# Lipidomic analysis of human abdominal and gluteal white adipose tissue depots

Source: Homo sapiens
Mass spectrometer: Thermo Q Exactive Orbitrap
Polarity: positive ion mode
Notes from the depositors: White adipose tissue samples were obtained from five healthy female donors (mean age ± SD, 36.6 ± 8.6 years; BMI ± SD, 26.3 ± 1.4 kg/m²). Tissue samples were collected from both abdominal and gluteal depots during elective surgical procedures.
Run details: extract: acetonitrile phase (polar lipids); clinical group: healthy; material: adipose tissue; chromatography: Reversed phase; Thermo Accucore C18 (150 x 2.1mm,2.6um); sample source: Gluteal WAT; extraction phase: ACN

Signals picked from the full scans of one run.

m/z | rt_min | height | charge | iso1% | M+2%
312.2535 | 26.71 | 4.9e4 | - | - | -
336.2388 | 26.75 | 6.2e4 | - | - | -
553.1990 | 26.75 | 5.2e4 | - | - | -
303.2901 | 26.75 | 5.1e4 | - | - | -
372.3201 | 26.80 | 2.2e5 | - | - | -
684.6138 | 26.80 | 5.7e4 | - | - | -
820.7404 | 26.80 | 5.4e4 | - | - | -
537.1676 | 26.84 | 7.3e4 | - | - | -
761.2223 | 26.84 | 5.8e4 | - | - | -
774.2752 | 26.84 | 5.6e4 | - | - | -
296.2308 | 26.84 | 4.7e4 | - | - | -
351.2533 | 26.89 | 4.2e4 | - | - | -
832.2423 | 26.93 | 7.2e4 | - | - | -
304.2490 | 26.93 | 4.7e4 | - | - | -
405.2645 | 26.93 | 4.4e4 | - | - | -
550.5116 | 26.98 | 6.0e4 | - | - | -
328.2570 | 26.98 | 4.9e4 | - | - | -
523.4737 | 26.98 | 4.6e4 | - | - | -
282.2798 | 27.02 | 7.4e4 | - | - | -
332.8405 | 27.02 | 6.8e4 | - | - | -
627.2378 | 27.02 | 6.5e4 | - | - | -
767.7859 | 27.02 | 4.3e4 | - | - | -
687.4438 | 27.06 | 5.9e4 | - | - | -
338.3426 | 27.06 | 4.9e4 | - | - | -
450.3588 | 27.11 | 7.7e4 | - | - | -
797.7437 | 27.11 | 6.2e4 | - | - | -
415.1067 | 27.11 | 5.7e4 | - | - | -
261.1492 | 27.11 | 5.4e4 | - | - | -
648.4639 | 27.15 | 8.5e4 | - | - | -
271.1159 | 27.15 | 5.7e4 | - | - | -
383.3165 | 27.15 | 5.5e4 | - | - | -
389.2694 | 27.15 | 4.9e4 | - | - | -
381.3420 | 27.15 | 4.2e4 | - | - | -
268.1995 | 27.20 | 9.5e4 | - | - | -
638.3102 | 27.20 | 7.2e4 | - | - | -
699.5976 | 27.20 | 7.1e4 | - | - | -
874.7873 | 27.20 | 5.7e4 | - | - | -
454.8665 | 27.20 | 5.5e4 | - | - | -
311.2952 | 27.20 | 5.1e4 | - | - | -
518.3704 | 27.20 | 4.9e4 | - | - | -
596.7595 | 27.20 | 4.5e4 | - | - | -
555.7911 | 27.24 | 5.6e4 | - | - | -
281.2118 | 27.24 | 5.6e4 | - | - | -
613.1847 | 27.24 | 5.3e4 | - | - | -
370.2957 | 27.29 | 7.3e4 | - | - | -
266.8501 | 27.29 | 5.4e4 | - | - | -
298.2025 | 27.29 | 4.9e4 | - | - | -
489.8773 | 27.29 | 4.6e4 | - | - | -
726.6252 | 27.33 | 6.7e4 | - | - | -
566.5716 | 27.33 | 6.3e4 | - | - | -
356.3893 | 27.33 | 5.9e4 | - | - | -
329.1600 | 27.33 | 5.3e4 | - | - | -
402.3586 | 27.37 | 5.1e4 | - | - | -
402.8253 | 27.42 | 1.4e5 | - | - | -
333.3006 | 27.42 | 8.9e4 | - | - | -
853.7309 | 27.42 | 5.7e4 | - | - | -
829.7273 | 27.42 | 4.3e4 | - | - | -
413.2384 | 27.42 | 4.1e4 | - | - | -
390.7997 | 27.42 | 4.1e4 | - | - | -
314.1474 | 27.46 | 2.3e5 | - | - | -
619.3534 | 27.46 | 8.8e4 | - | - | -
303.2900 | 27.46 | 5.5e4 | - | - | -
328.2569 | 27.46 | 5.4e4 | - | - | -
300.2176 | 27.46 | 5.0e4 | - | - | -
460.7840 | 27.46 | 4.8e4 | - | - | -
333.3353 | 27.51 | 6.6e4 | - | - | -
480.3697 | 27.51 | 5.5e4 | - | - | -
549.5084 | 27.55 | 2.8e5 | - | - | -
359.8595 | 27.55 | 8.8e4 | - | - | -
839.7535 | 27.55 | 8.7e4 | - | - | -
409.3729 | 27.55 | 6.9e4 | - | - | -
341.0943 | 27.55 | 6.8e4 | - | - | -
283.8404 | 27.55 | 5.5e4 | - | - | -
448.2812 | 27.55 | 5.3e4 | - | - | -
879.8222 | 27.59 | 6.2e4 | - | - | -
334.8375 | 27.59 | 6.0e4 | - | - | -
531.4094 | 27.59 | 5.7e4 | - | - | -
518.3704 | 27.59 | 5.1e4 | - | - | -
401.2184 | 27.64 | 1.2e5 | - | - | -
356.2894 | 27.64 | 4.8e4 | - | - | -
369.8886 | 27.68 | 1.8e5 | - | - | -
867.7847 | 27.68 | 1.0e5 | - | - | -
459.3032 | 27.68 | 8.5e4 | - | - | -
291.8721 | 27.68 | 8.4e4 | - | - | -
670.5635 | 27.68 | 7.6e4 | - | - | -
908.7927 | 27.68 | 6.4e4 | - | - | -
305.1731 | 27.68 | 5.6e4 | - | - | -
577.5202 | 27.68 | 5.3e4 | - | - | -
328.0821 | 27.73 | 2.5e5 | - | - | -
403.2337 | 27.73 | 1.9e5 | - | - | -
420.3198 | 27.73 | 1.6e5 | - | - | -
392.7963 | 27.73 | 6.2e4 | - | - | -
264.8531 | 27.77 | 6.3e4 | - | - | -
728.5173 | 27.77 | 4.7e4 | - | - | -
367.2468 | 27.77 | 4.4e4 | - | - | -
308.2802 | 27.82 | 1.0e5 | - | - | -
475.3108 | 27.82 | 9.1e4 | - | - | -
391.3418 | 27.82 | 6.7e4 | - | - | -
516.3922 | 27.82 | 5.7e4 | - | - | -
417.8184 | 27.82 | 5.7e4 | - | - | -
283.1530 | 27.82 | 4.7e4 | - | - | -
485.8063 | 27.82 | 4.7e4 | - | - | -
404.8227 | 27.82 | 4.3e4 | - | - | -
470.8129 | 27.90 | 1.3e5 | - | - | -
405.2646 | 27.90 | 6.3e4 | - | - | -
293.8692 | 27.90 | 5.0e4 | - | - | -
312.2534 | 27.90 | 5.0e4 | - | - | -
309.2278 | 27.95 | 1.9e5 | - | - | -
404.3016 | 27.95 | 8.5e4 | - | - | -
261.1492 | 27.95 | 5.7e4 | - | - | -
347.3162 | 27.95 | 4.9e4 | - | - | -
275.2587 | 27.99 | 1.5e5 | - | - | -
276.8790 | 27.99 | 7.1e4 | - | - | -
504.3214 | 27.99 | 6.7e4 | - | - | -
523.4733 | 27.99 | 5.7e4 | - | - | -
621.7813 | 27.99 | 5.2e4 | - | - | -
596.7594 | 27.99 | 5.1e4 | - | - | -
298.2462 | 28.04 | 6.8e4 | - | - | -
263.1648 | 28.04 | 6.3e4 | - | - | -
390.3226 | 28.04 | 4.9e4 | - | - | -
310.2388 | 28.04 | 4.6e4 | - | - | -
433.3323 | 28.08 | 1.4e5 | - | - | -
476.3304 | 28.08 | 5.9e4 | - | - | -
427.8475 | 28.12 | 1.5e5 | - | - | -
361.8565 | 28.12 | 5.8e4 | - | - | -
548.3477 | 28.12 | 5.3e4 | - | - | -
284.9618 | 28.17 | 2.8e5 | - | - | -
376.2703 | 28.17 | 1.2e5 | - | - | -
528.7720 | 28.17 | 5.8e4 | - | - | -
311.2952 | 28.17 | 5.6e4 | - | - | -
364.3428 | 28.21 | 1.1e5 | - | - | -
601.4726 | 28.21 | 7.5e4 | - | - | -
497.8320 | 28.26 | 8.3e4 | - | - | -
683.6023 | 28.26 | 5.3e4 | - | - | -
852.7314 | 28.26 | 4.8e4 | - | - | -
536.8037 | 28.30 | 1.2e5 | - | - | -
288.9558 | 28.30 | 9.4e4 | - | - | -
553.7939 | 28.30 | 5.2e4 | - | - | -
293.1966 | 28.35 | 1.3e5 | - | - | -
335.2566 | 28.35 | 7.3e4 | - | - | -
577.5199 | 28.35 | 5.6e4 | - | - | -
701.7949 | 28.35 | 4.9e4 | - | - | -
414.8508 | 28.35 | 4.9e4 | - | - | -
643.8366 | 28.35 | 4.7e4 | - | - | -
541.4518 | 28.39 | 8.4e4 | - | - | -
726.6249 | 28.39 | 5.0e4 | - | - | -
413.2382 | 28.39 | 4.4e4 | - | - | -
370.1292 | 28.43 | 1.7e5 | - | - | -
552.1983 | 28.43 | 1.0e5 | - | - | -
344.2993 | 28.43 | 5.2e4 | - | - | -
485.8062 | 28.43 | 5.1e4 | - | - | -
301.9009 | 28.48 | 9.1e4 | - | - | -
263.0821 | 28.48 | 8.6e4 | - | - | -
665.4620 | 28.48 | 8.5e4 | - | - | -
532.3860 | 28.48 | 5.3e4 | - | - | -
266.8501 | 28.48 | 5.2e4 | - | - | -
296.2308 | 28.48 | 5.1e4 | - | - | -
257.1001 | 28.52 | 9.5e4 | - | - | -
891.7859 | 28.52 | 7.4e4 | - | - | -
325.2006 | 28.52 | 6.3e4 | - | - | -
329.1599 | 28.52 | 6.0e4 | - | - | -
317.3056 | 28.52 | 5.4e4 | - | - | -
495.8351 | 28.57 | 1.4e5 | - | - | -
281.2117 | 28.57 | 5.6e4 | - | - | -
392.7963 | 28.57 | 5.1e4 | - | - | -
363.2534 | 28.61 | 1.3e5 | - | - | -
684.6137 | 28.61 | 6.8e4 | - | - | -
383.3164 | 28.61 | 5.8e4 | - | - | -
310.2379 | 28.61 | 5.7e4 | - | - | -
272.2226 | 28.61 | 5.6e4 | - | - | -
283.1528 | 28.61 | 5.6e4 | - | - | -
460.2935 | 28.61 | 5.3e4 | - | - | -
905.7611 | 28.61 | 4.8e4 | - | - | -
252.1893 | 28.65 | 1.2e5 | - | - | -
289.2744 | 28.65 | 1.1e5 | - | - | -
558.5108 | 28.65 | 6.3e4 | - | - | -
468.8161 | 28.70 | 1.6e5 | - | - | -
628.4996 | 28.70 | 1.2e5 | - | - | -
453.3990 | 28.70 | 9.1e4 | - | - | -
336.2388 | 28.70 | 5.6e4 | - | - | -
307.2260 | 28.70 | 4.6e4 | - | - | -
439.3834 | 28.74 | 1.4e5 | - | - | -
531.4094 | 28.74 | 5.8e4 | - | - | -
502.4112 | 28.74 | 5.7e4 | - | - | -
422.3273 | 28.79 | 1.5e5 | - | - | -
274.8818 | 28.79 | 9.4e4 | - | - | -
675.4158 | 28.79 | 6.8e4 | - | - | -
402.3585 | 28.79 | 6.0e4 | - | - | -
447.2794 | 28.83 | 3.0e5 | - | - | -
637.3066 | 28.83 | 1.8e5 | - | - | -
460.7837 | 28.83 | 5.3e4 | - | - | -
324.2175 | 28.83 | 5.1e4 | - | - | -
563.8228 | 28.88 | 1.2e5 | - | - | -
606.7883 | 28.88 | 1.0e5 | - | - | -
260.9495 | 28.88 | 7.9e4 | - | - | -
352.9846 | 28.88 | 6.6e4 | - | - | -
261.1492 | 28.88 | 5.8e4 | - | - | -
683.6026 | 28.88 | 5.5e4 | - | - | -
624.9322 | 28.88 | 5.0e4 | - | - | -
411.1730 | 28.92 | 1.4e5 | - | - | -
